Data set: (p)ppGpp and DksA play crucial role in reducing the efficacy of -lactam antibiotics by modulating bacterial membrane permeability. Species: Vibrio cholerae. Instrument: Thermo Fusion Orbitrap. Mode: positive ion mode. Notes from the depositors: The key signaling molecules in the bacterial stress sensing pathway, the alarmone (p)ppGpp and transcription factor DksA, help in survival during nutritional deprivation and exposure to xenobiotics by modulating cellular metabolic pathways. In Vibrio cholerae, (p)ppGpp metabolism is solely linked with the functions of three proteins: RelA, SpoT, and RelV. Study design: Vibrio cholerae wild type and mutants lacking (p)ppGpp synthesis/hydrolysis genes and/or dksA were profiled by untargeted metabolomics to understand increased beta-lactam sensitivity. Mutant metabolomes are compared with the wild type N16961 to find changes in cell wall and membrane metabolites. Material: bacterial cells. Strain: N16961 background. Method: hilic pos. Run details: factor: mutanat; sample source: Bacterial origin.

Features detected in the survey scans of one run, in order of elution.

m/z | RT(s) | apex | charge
680.7017 | 223 | 8.7e3 | -
523.2894 | 223 | 7.1e3 | -
590.7951 | 223 | 6.5e3 | -
252.1806 | 223 | 6.1e3 | -
256.2636 | 223 | 5.9e3 | -
358.2338 | 223 | 5.5e3 | -
435.3161 | 223 | 5.3e3 | -
302.1329 | 223 | 4.7e3 | -
189.0870 | 225 | 4.7e4 | -
298.1146 | 225 | 2.8e4 | 1
183.0625 | 225 | 2.3e4 | -
211.0689 | 225 | 2.0e4 | -
485.3336 | 225 | 9.8e3 | -
264.9989 | 225 | 9.7e3 | -
130.0500 | 225 | 8.2e3 | -
172.0605 | 225 | 7.1e3 | -
153.1387 | 225 | 6.9e3 | -
166.0723 | 225 | 6.5e3 | -
399.2604 | 225 | 6.5e3 | -
268.1041 | 227 | 5.6e4 | -
258.1700 | 227 | 5.4e4 | 1
227.9685 | 227 | 4.4e4 | -
385.3426 | 227 | 3.1e4 | 1
260.1605 | 227 | 2.7e4 | -
168.0516 | 227 | 1.9e4 | -
191.0096 | 227 | 1.2e4 | -
184.0465 | 227 | 1.2e4 | -
290.1712 | 227 | 1.0e4 | -
395.8364 | 227 | 1.0e4 | -
229.9667 | 227 | 6.3e3 | -
314.2075 | 227 | 6.1e3 | -
488.9273 | 227 | 6.0e3 | -
547.6961 | 227 | 5.8e3 | -
167.0676 | 227 | 5.4e3 | -
490.9245 | 227 | 5.1e3 | -
306.2638 | 227 | 5.0e3 | -
316.1325 | 227 | 4.8e3 | -
289.2374 | 227 | 4.7e3 | -
303.1061 | 229 | 3.0e4 | -
153.0538 | 229 | 2.5e4 | -
